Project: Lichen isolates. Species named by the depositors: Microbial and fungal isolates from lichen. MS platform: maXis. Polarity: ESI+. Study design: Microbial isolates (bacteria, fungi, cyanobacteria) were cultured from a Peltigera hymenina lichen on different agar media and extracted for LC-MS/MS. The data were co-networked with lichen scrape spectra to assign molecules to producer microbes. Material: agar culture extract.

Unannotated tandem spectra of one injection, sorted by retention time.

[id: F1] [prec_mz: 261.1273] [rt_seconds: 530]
- '107.967': 6
- '120.994': 6
- '144.005': 9
- '162.009': 7
- '175.078': 6
- '181.118': 8
- '187.135': 6
- '215.026': 9
- '216.907': 8
- '217.080': 7
- '228.926': 6
- '235.938': 6
- '245.066': 11
- '261.131': 100

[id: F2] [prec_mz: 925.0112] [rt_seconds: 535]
- '390.820': 4
- '450.214': 4
- '543.977': 4
- '634.278': 4
- '677.942': 4
- '677.981': 4
- '678.031': 5
- '727.581': 4
- '789.994': 12
- '815.077': 4
- '877.878': 4
- '917.484': 4
- '922.009': 100
- '923.017': 28

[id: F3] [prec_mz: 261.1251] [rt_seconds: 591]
- '101.071': 51
- '107.065': 62
- '109.107': 56
- '144.000': 67
- '147.056': 58
- '179.070': 71
- '205.092': 79
- '212.973': 63
- '218.005': 49
- '219.937': 55
- '223.029': 58
- '226.275': 100
- '228.039': 53

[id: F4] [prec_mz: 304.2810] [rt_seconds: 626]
- '112.864': 6
- '122.082': 7
- '123.085': 6
- '219.199': 5
- '231.904': 5
- '233.158': 5
- '257.076': 6
- '258.857': 8
- '259.915': 6
- '261.931': 6
- '264.152': 5
- '287.240': 6
- '302.268': 6
- '304.282': 100

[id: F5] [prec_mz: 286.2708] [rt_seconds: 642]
- '95.088': 3
- '100.075': 5
- '103.069': 3
- '146.056': 3
- '178.974': 4
- '217.990': 3
- '219.231': 4
- '233.028': 3
- '253.293': 3
- '259.021': 4
- '264.984': 3
- '268.264': 100
- '269.265': 15
- '286.273': 87

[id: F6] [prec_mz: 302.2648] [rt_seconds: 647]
- '116.070': 27
- '118.083': 6
- '120.063': 7
- '149.074': 6
- '157.996': 6
- '167.950': 7
- '172.870': 6
- '172.897': 6
- '196.968': 6
- '248.106': 7
- '261.896': 7
- '283.093': 6
- '300.111': 7
- '302.268': 100

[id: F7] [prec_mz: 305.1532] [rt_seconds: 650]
- '100.953': 10
- '118.089': 9
- '170.009': 8
- '174.084': 7
- '177.125': 7
- '197.888': 8
- '210.954': 8
- '226.897': 9
- '279.019': 8
- '285.886': 8
- '302.967': 8
- '303.266': 11
- '303.297': 8
- '305.157': 100

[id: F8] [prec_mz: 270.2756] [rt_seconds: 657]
- '100.071': 7
- '149.896': 5
- '158.950': 7
- '195.059': 5
- '208.943': 8
- '209.156': 6
- '214.087': 6
- '216.069': 9
- '226.947': 7
- '254.953': 5
- '270.278': 100

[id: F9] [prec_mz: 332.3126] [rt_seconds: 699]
- '102.056': 5
- '121.012': 5
- '207.201': 6
- '216.189': 5
- '265.223': 5
- '270.271': 6
- '276.776': 6
- '284.219': 7
- '284.294': 26
- '285.292': 9
- '292.911': 8
- '330.179': 5
- '330.229': 5
- '332.316': 100

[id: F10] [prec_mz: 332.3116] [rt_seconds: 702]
- '145.091': 2
- '165.117': 2
- '189.074': 3
- '205.097': 2
- '250.888': 2
- '261.938': 2
- '275.885': 2
- '284.295': 14
- '285.179': 2
- '285.301': 3
- '313.182': 2
- '326.735': 2
- '330.300': 3
- '332.316': 100

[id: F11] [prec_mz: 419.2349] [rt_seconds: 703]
- '142.167': 6
- '192.811': 5
- '203.116': 5
- '225.103': 6
- '231.269': 5
- '240.170': 5
- '272.774': 5
- '273.287': 5
- '286.968': 5
- '359.720': 5
- '376.197': 6
- '392.830': 5
- '417.303': 5
- '419.239': 100

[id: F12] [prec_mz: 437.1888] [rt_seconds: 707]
- '166.041': 10
- '188.242': 6
- '230.292': 6
- '252.897': 5
- '281.778': 7
- '293.832': 5
- '301.300': 7
- '358.313': 6
- '370.026': 7
- '392.037': 8
- '419.326': 6
- '435.209': 8
- '435.272': 6
- '437.192': 100

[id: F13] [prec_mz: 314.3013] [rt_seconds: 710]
- '100.077': 7
- '123.118': 6
- '189.090': 7
- '191.109': 5
- '191.961': 5
- '196.211': 7
- '202.011': 6
- '227.915': 6
- '295.218': 6
- '296.296': 100
- '297.297': 17
- '298.301': 9
- '302.140': 6
- '314.305': 61

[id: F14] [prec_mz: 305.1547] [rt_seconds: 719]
- '145.079': 8
- '181.062': 6
- '193.134': 6
- '212.236': 7
- '224.091': 7
- '235.135': 8
- '236.930': 8
- '262.869': 8
- '263.906': 11
- '280.870': 11
- '287.190': 6
- '302.011': 8
- '303.192': 6
- '305.158': 100

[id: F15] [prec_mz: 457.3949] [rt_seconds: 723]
- '116.069': 14
- '158.081': 10
- '282.273': 9
- '334.308': 14
- '362.920': 8
- '372.196': 8
- '398.308': 8
- '399.336': 8
- '416.823': 9
- '417.306': 10
- '441.142': 8
- '454.035': 8
- '455.304': 9
- '457.398': 100

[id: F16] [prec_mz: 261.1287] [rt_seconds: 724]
- '99.074': 9
- '150.040': 7
- '166.999': 10
- '174.100': 7
- '188.999': 9
- '207.975': 9
- '217.995': 8
- '234.949': 6
- '245.137': 6
- '259.128': 8
- '261.130': 100

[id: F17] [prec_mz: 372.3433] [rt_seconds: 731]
- '70.877': 6
- '129.091': 12
- '130.099': 6
- '184.928': 6
- '242.185': 7
- '247.148': 5
- '256.251': 6
- '270.281': 21
- '271.276': 9
- '311.251': 6
- '317.263': 6
- '325.703': 5
- '342.384': 6
- '372.347': 100

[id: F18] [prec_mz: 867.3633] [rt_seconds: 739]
- '453.166': 100
- '454.172': 32
- '455.173': 17
- '456.173': 4

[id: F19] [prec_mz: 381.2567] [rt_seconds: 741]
- '67.012': 6
- '152.805': 7
- '171.060': 11
- '173.081': 5
- '183.909': 6
- '243.951': 6
- '268.997': 6
- '269.869': 5
- '279.891': 6
- '312.059': 8
- '315.850': 5
- '359.727': 6
- '366.966': 6
- '381.259': 100

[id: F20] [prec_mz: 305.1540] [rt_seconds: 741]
- '145.098': 8
- '145.871': 8
- '155.042': 10
- '172.858': 10
- '175.909': 10
- '191.961': 8
- '205.885': 11
- '210.832': 9
- '219.857': 8
- '255.913': 9
- '258.796': 8
- '263.118': 7
- '281.872': 9
- '305.156': 100

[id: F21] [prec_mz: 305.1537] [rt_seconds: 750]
- '91.122': 6
- '128.961': 6
- '141.138': 6
- '147.989': 7
- '159.075': 8
- '190.969': 6
- '245.881': 7
- '260.891': 6
- '271.185': 7
- '280.857': 7
- '281.917': 11
- '284.958': 6
- '289.166': 7
- '305.156': 100

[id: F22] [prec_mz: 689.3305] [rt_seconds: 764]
- '199.026': 10
- '199.102': 9
- '227.092': 9
- '279.148': 9
- '283.967': 9
- '344.065': 9
- '353.278': 10
- '393.280': 8
- '481.282': 10
- '527.277': 49
- '528.274': 14
- '572.253': 8
- '687.084': 9
- '689.336': 100

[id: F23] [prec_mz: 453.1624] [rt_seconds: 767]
- '131.086': 11
- '173.072': 10
- '229.863': 9
- '237.141': 16
- '299.957': 11
- '326.958': 8
- '328.720': 9
- '377.441': 9
- '389.197': 9
- '402.910': 10
- '446.169': 10
- '448.210': 11
- '451.181': 9
- '453.167': 100

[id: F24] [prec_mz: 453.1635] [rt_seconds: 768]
- '119.088': 5
- '162.909': 5
- '198.976': 5
- '210.188': 5
- '226.245': 5
- '287.160': 4
- '291.065': 5
- '328.655': 4
- '373.311': 5
- '378.188': 4
- '379.241': 5
- '426.000': 4
- '438.413': 4
- '453.166': 100

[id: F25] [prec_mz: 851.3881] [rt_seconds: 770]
- '325.990': 3
- '436.219': 3
- '437.192': 100
- '438.194': 24
- '438.942': 3
- '439.202': 13
- '440.205': 5
- '808.013': 3

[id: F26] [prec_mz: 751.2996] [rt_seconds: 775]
- '128.050': 5
- '205.098': 4
- '213.802': 5
- '226.964': 4
- '264.880': 5
- '272.104': 5
- '283.797': 6
- '314.963': 5
- '337.104': 100
- '338.109': 17
- '437.191': 39
- '438.199': 16
- '439.201': 8
- '574.747': 5

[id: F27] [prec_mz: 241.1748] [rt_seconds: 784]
- '127.110': 8
- '156.085': 6
- '161.968': 7
- '174.999': 6
- '223.145': 7
- '225.132': 7
- '233.085': 9
- '239.113': 7
- '239.169': 11
- '241.177': 100

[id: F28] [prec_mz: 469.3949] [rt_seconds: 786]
- '115.087': 17
- '116.073': 8
- '116.093': 7
- '130.089': 8
- '299.268': 8
- '346.233': 7
- '354.818': 8
- '372.043': 8
- '391.372': 8
- '398.781': 7
- '433.381': 10
- '451.384': 23
- '452.392': 16
- '469.396': 100

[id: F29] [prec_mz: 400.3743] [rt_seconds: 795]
- '129.091': 15
- '150.123': 9
- '173.095': 8
- '189.024': 9
- '252.268': 9
- '275.926': 8
- '298.307': 17
- '299.308': 15
- '334.319': 10
- '343.896': 9
- '349.987': 8
- '393.714': 9
- '398.335': 20
- '400.378': 100

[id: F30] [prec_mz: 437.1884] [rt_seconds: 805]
- '65.947': 6
- '196.080': 6
- '210.032': 6
- '239.162': 6
- '263.221': 6
- '292.017': 8
- '303.116': 11
- '316.186': 6
- '376.459': 8
- '383.306': 7
- '388.432': 6
- '421.362': 14
- '422.359': 8
- '437.195': 100

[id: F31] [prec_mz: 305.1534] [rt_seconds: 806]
- '135.104': 6
- '170.042': 10
- '190.867': 9
- '208.797': 9
- '208.874': 6
- '232.857': 7
- '235.947': 8
- '238.931': 7
- '274.061': 7
- '281.922': 8
- '285.106': 7
- '289.214': 6
- '303.185': 6
- '305.156': 100

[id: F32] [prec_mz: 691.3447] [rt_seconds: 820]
- '219.842': 4
- '236.859': 4
- '290.142': 4
- '353.263': 8
- '361.079': 7
- '367.126': 4
- '411.242': 3
- '491.801': 4
- '529.294': 40
- '530.304': 12
- '531.300': 4
- '544.279': 4
- '650.831': 3
- '691.349': 100

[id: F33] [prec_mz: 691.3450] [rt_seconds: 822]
- '162.998': 4
- '199.026': 2
- '313.279': 3
- '353.268': 6
- '361.081': 4
- '395.278': 3
- '454.137': 3
- '483.295': 4
- '529.160': 4
- '529.297': 36
- '529.417': 3
- '530.300': 14
- '531.298': 5
- '691.351': 100

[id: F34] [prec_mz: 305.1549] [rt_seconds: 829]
- '79.881': 5
- '90.980': 5
- '105.038': 10
- '127.935': 5
- '145.946': 5
- '172.860': 5
- '215.833': 6
- '232.903': 5
- '262.857': 6
- '263.899': 4
- '264.884': 5
- '281.125': 6
- '299.965': 6
- '305.155': 100

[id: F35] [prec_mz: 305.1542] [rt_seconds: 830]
- '105.036': 6
- '151.117': 5
- '163.073': 7
- '208.883': 5
- '217.857': 6
- '237.908': 6
- '257.744': 5
- '263.128': 5
- '263.891': 9
- '277.727': 5
- '281.902': 5
- '283.881': 5
- '303.134': 5
- '305.155': 100

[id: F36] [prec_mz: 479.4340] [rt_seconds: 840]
- '225.151': 10
- '236.804': 9
- '269.206': 8
- '321.324': 21
- '322.324': 9
- '407.376': 10
- '421.365': 10
- '423.349': 8
- '461.430': 20
- '461.770': 11
- '462.262': 9
- '462.431': 20
- '476.339': 11
- '479.436': 100

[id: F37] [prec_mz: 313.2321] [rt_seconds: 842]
- '102.004': 5
- '120.079': 7
- '142.932': 4
- '158.963': 4
- '159.920': 5
- '168.009': 4
- '182.092': 4
- '223.130': 4
- '271.169': 4
- '285.997': 5
- '295.079': 4
- '299.062': 4
- '306.762': 5
- '313.234': 100

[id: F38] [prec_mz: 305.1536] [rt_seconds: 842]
- '149.006': 7
- '153.973': 7
- '156.135': 6
- '203.862': 8
- '208.869': 6
- '214.128': 7
- '233.773': 7
- '249.179': 6
- '249.937': 7
- '261.709': 8
- '287.193': 7
- '289.031': 7
- '303.130': 12
- '305.156': 100

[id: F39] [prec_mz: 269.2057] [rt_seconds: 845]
- '109.942': 6
- '120.861': 8
- '176.972': 6
- '185.202': 7
- '204.975': 6
- '217.188': 7
- '218.243': 6
- '220.199': 6
- '224.136': 7
- '230.168': 6
- '266.857': 8
- '269.209': 100

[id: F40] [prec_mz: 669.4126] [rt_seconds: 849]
- '144.095': 5
- '158.960': 6
- '261.133': 7
- '309.824': 5
- '318.125': 5
- '414.769': 5
- '540.692': 4
- '556.898': 5
- '587.610': 5
- '629.002': 6
- '648.894': 5
- '666.534': 5
- '667.386': 6
- '669.419': 100

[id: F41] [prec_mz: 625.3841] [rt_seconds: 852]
- '51.901': 5
- '238.101': 5
- '259.120': 5
- '367.118': 5
- '422.666': 4
- '446.846': 5
- '447.961': 5
- '459.800': 5
- '489.865': 6
- '510.343': 4
- '515.256': 6
- '546.431': 6
- '603.835': 5
- '625.391': 100

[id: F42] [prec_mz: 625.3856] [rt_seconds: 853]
- '178.099': 4
- '213.107': 3
- '263.141': 4
- '265.970': 4
- '283.160': 4
- '297.155': 4
- '351.128': 3
- '402.826': 4
- '403.198': 3
- '424.260': 3
- '501.351': 4
- '531.342': 4
- '623.416': 6
- '625.391': 100

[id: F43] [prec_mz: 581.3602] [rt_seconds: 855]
- '70.971': 5
- '110.049': 4
- '156.066': 4
- '199.091': 5
- '214.123': 4
- '232.093': 4
- '310.838': 5
- '345.005': 4
- '412.844': 4
- '443.807': 5
- '483.667': 4
- '503.409': 4
- '579.386': 4
- '581.367': 100

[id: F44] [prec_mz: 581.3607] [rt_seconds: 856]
- '155.070': 4
- '216.904': 4
- '226.945': 4
- '270.282': 8
- '274.196': 4
- '347.178': 4
- '420.468': 4
- '472.754': 6
- '512.541': 4
- '541.002': 4
- '565.191': 5
- '578.402': 6
- '579.442': 4
- '581.364': 100

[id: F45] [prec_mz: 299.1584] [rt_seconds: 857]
- '135.023': 7
- '140.036': 5
- '169.130': 6
- '184.893': 5
- '198.246': 6
- '203.118': 5
- '237.927': 6
- '240.244': 5
- '241.872': 6
- '257.246': 12
- '278.122': 6
- '283.188': 6
- '297.180': 6
- '299.162': 100

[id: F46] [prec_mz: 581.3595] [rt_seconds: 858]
- '209.059': 100
- '210.104': 89
- '226.943': 75
- '238.056': 83
- '289.123': 79
- '308.183': 87
- '343.280': 79
- '495.033': 85
- '523.321': 85
- '532.237': 77
- '546.897': 72
- '549.810': 87
- '578.345': 85
- '579.145': 81

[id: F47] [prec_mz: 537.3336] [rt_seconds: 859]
- '102.052': 6
- '145.045': 5
- '182.998': 5
- '186.094': 7
- '199.099': 5
- '200.041': 5
- '232.105': 5
- '352.359': 5
- '352.980': 5
- '365.161': 6
- '442.867': 5
- '498.432': 6
- '532.288': 6
- '537.337': 100

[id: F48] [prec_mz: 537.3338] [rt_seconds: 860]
- '133.000': 71
- '199.088': 60
- '263.160': 65
- '335.044': 68
- '337.149': 73
- '365.013': 65
- '374.138': 100
- '441.464': 60
- '459.886': 60
- '507.192': 73
- '534.393': 66
- '535.368': 58

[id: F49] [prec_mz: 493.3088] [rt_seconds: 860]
- '98.985': 7
- '156.077': 6
- '186.124': 6
- '192.930': 6
- '200.100': 7
- '219.170': 7
- '234.851': 7
- '336.225': 6
- '358.897': 6
- '455.241': 6
- '462.990': 7
- '491.298': 9
- '491.448': 7
- '493.310': 100

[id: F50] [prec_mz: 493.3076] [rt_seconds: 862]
- '158.958': 8
- '163.945': 6
- '181.046': 6
- '193.090': 7
- '361.001': 7
- '364.139': 6
- '365.131': 7
- '381.376': 6
- '398.659': 6
- '406.393': 6
- '421.199': 6
- '443.957': 6
- '491.365': 6
- '493.314': 100

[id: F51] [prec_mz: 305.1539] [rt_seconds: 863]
- '87.025': 8
- '119.084': 7
- '177.083': 6
- '187.097': 7
- '198.936': 7
- '203.990': 6
- '221.110': 7
- '233.870': 8
- '239.169': 8
- '256.283': 7
- '271.218': 7
- '299.857': 7
- '302.919': 10
- '305.157': 100

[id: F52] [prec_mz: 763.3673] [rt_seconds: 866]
- '146.983': 5
- '183.876': 5
- '185.098': 6
- '216.965': 5
- '321.141': 17
- '365.135': 13
- '419.181': 14
- '420.181': 13
- '421.232': 100
- '422.233': 17
- '501.982': 6
- '540.783': 5
- '706.787': 7
- '760.582': 5

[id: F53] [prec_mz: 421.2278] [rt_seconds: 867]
- '146.981': 3
- '151.019': 3
- '221.053': 4
- '256.748': 3
- '258.272': 3
- '321.143': 6
- '331.149': 3
- '339.840': 3
- '359.131': 3
- '371.686': 3
- '378.451': 4
- '389.951': 3
- '419.182': 13
- '421.230': 100

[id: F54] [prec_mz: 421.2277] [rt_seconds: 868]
- '146.986': 7
- '179.109': 7
- '203.059': 7
- '236.076': 7
- '272.068': 7
- '316.902': 8
- '321.152': 12
- '328.255': 7
- '359.195': 11
- '385.093': 7
- '385.218': 7
- '419.188': 41
- '419.272': 7
- '421.231': 100

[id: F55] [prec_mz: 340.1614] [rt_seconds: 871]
- '63.046': 9
- '105.032': 8
- '127.845': 7
- '163.075': 23
- '167.062': 21
- '181.071': 8
- '185.070': 34
- '195.054': 9
- '213.064': 20
- '280.144': 30
- '281.151': 19
- '294.150': 7
- '299.161': 19
- '340.165': 100

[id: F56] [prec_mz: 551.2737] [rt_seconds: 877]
- '116.991': 7
- '144.985': 7
- '159.000': 7
- '160.983': 15
- '205.876': 7
- '211.059': 7
- '251.054': 9
- '279.039': 7
- '349.071': 8
- '491.250': 8
- '495.024': 7
- '538.315': 8
- '548.387': 6
- '551.281': 100

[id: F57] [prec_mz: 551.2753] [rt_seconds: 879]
- '135.000': 8
- '144.988': 6
- '148.979': 7
- '160.979': 10
- '237.141': 7
- '249.132': 6
- '251.051': 6
- '257.061': 6
- '295.175': 6
- '296.044': 6
- '301.206': 11
- '302.856': 7
- '518.030': 7
- '551.279': 100

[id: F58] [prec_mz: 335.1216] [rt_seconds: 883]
- '86.003': 4
- '187.203': 5
- '219.161': 5
- '236.290': 3
- '239.095': 3
- '239.165': 4
- '291.130': 4
- '294.241': 4
- '304.170': 6
- '319.874': 4
- '324.210': 4
- '327.152': 5
- '332.248': 4
- '335.125': 100

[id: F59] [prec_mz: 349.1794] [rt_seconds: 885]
- '119.090': 11
- '150.103': 7
- '167.949': 9
- '169.029': 8
- '193.984': 7
- '216.195': 11
- '239.865': 8
- '279.185': 8
- '281.164': 8
- '284.263': 8
- '317.256': 10
- '335.284': 8
- '344.948': 9
- '349.183': 100

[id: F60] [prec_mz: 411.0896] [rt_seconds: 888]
- '131.923': 2
- '141.027': 2
- '205.200': 2
- '221.960': 2
- '318.310': 2
- '331.044': 2
- '345.999': 2
- '352.015': 2
- '371.165': 2
- '376.332': 2
- '380.766': 2
- '393.248': 2
- '409.255': 2
- '411.093': 100
